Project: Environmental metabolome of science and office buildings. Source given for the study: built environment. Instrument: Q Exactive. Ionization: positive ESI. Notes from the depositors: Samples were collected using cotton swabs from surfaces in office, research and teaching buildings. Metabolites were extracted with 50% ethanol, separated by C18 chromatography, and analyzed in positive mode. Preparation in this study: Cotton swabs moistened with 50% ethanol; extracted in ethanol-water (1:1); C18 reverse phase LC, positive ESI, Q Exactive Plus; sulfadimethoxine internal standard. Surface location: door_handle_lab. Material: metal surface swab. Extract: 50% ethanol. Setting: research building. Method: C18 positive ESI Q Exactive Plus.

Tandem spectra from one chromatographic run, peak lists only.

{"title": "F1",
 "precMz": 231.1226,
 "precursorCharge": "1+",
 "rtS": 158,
 "mz": [55.0545, 57.0337, 69.0699, 83.0854, 86.0964, 93.0697, 95.0854, 111.0803, 129.0908, 139.0753, 157.0858, 175.0964, 177.0910, 195.1006, 212.2008, 213.1109, 213.2042, 231.1209],
 "intensity": [144, 120, 176, 979, 97, 102, 116, 548, 142, 110, 273, 1000, 88, 77, 352, 312, 93, 811]}

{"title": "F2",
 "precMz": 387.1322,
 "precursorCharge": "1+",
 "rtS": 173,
 "mz": [89.0596, 133.0857, 213.0429, 231.0536, 232.0570, 249.0641, 254.0695, 254.1495, 283.1747, 387.1313],
 "intensity": [82, 46, 229, 1000, 48, 451, 89, 164, 65, 448]}

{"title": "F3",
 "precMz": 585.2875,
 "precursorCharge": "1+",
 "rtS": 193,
 "mz": [137.0597, 140.0680, 151.0389, 181.0493, 184.0729, 526.2908, 527.2970, 567.3014, 585.2890],
 "intensity": [8, 10, 22, 26, 11, 28, 11, 12, 1000]}

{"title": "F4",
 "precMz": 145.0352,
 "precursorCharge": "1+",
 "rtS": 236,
 "mz": [62.9292, 71.0491, 85.0284, 97.0076, 98.0600, 99.0440, 121.9661, 122.0191, 127.0388, 145.0353],
 "intensity": [58, 35, 34, 43, 38, 116, 449, 1000, 45, 193]}

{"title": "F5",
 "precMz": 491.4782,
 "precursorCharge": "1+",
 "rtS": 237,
 "mz": [58.0654, 228.2321, 244.2271, 245.2305, 246.2426, 247.2459],
 "intensity": [56, 55, 123, 130, 1000, 97]}

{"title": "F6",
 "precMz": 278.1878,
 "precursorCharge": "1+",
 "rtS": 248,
 "mz": [58.0640, 58.0673, 71.0476, 71.0521, 81.0682, 95.0838, 99.0787, 107.0837, 109.0631, 109.0994, 111.0787, 121.0994, 149.0231, 189.1124, 224.2008, 242.2112, 243.2145, 278.1886],
 "intensity": [149, 83, 114, 38, 39, 58, 43, 46, 88, 43, 220, 38, 57, 42, 49, 1000, 80, 662]}

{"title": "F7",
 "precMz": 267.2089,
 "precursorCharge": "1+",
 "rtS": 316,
 "mz": [58.0653, 210.2213, 228.2318, 229.2351, 230.2381, 267.2097],
 "intensity": [200, 31, 1000, 266, 51, 34]}

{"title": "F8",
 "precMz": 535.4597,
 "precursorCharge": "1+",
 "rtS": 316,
 "mz": [81.0698, 95.0854, 104.1068, 184.0731, 211.2054, 212.2088, 228.2319, 264.2085, 272.2580, 273.2615],
 "intensity": [33, 36, 59, 85, 925, 62, 204, 59, 1000, 76]}

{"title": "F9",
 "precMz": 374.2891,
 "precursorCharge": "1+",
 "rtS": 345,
 "mz": [57.0701, 69.0699, 83.0854, 97.1011, 268.2633, 269.2666, 270.2696, 271.2725, 374.2897],
 "intensity": [32, 41, 45, 46, 259, 512, 1000, 98, 91]}

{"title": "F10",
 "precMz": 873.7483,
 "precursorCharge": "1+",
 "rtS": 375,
 "mz": [91.0541, 212.2370, 304.2993, 305.3027],
 "intensity": [126, 111, 1000, 123]}

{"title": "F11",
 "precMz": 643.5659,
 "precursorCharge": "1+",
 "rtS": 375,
 "mz": [58.0654, 59.0494, 87.0440, 91.0541, 212.2371, 304.2995, 305.3028],
 "intensity": [36, 46, 40, 128, 108, 1000, 114]}

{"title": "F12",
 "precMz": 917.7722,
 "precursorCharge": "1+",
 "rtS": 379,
 "mz": [91.0541, 212.2370, 304.2994, 305.3027],
 "intensity": [135, 114, 1000, 117]}
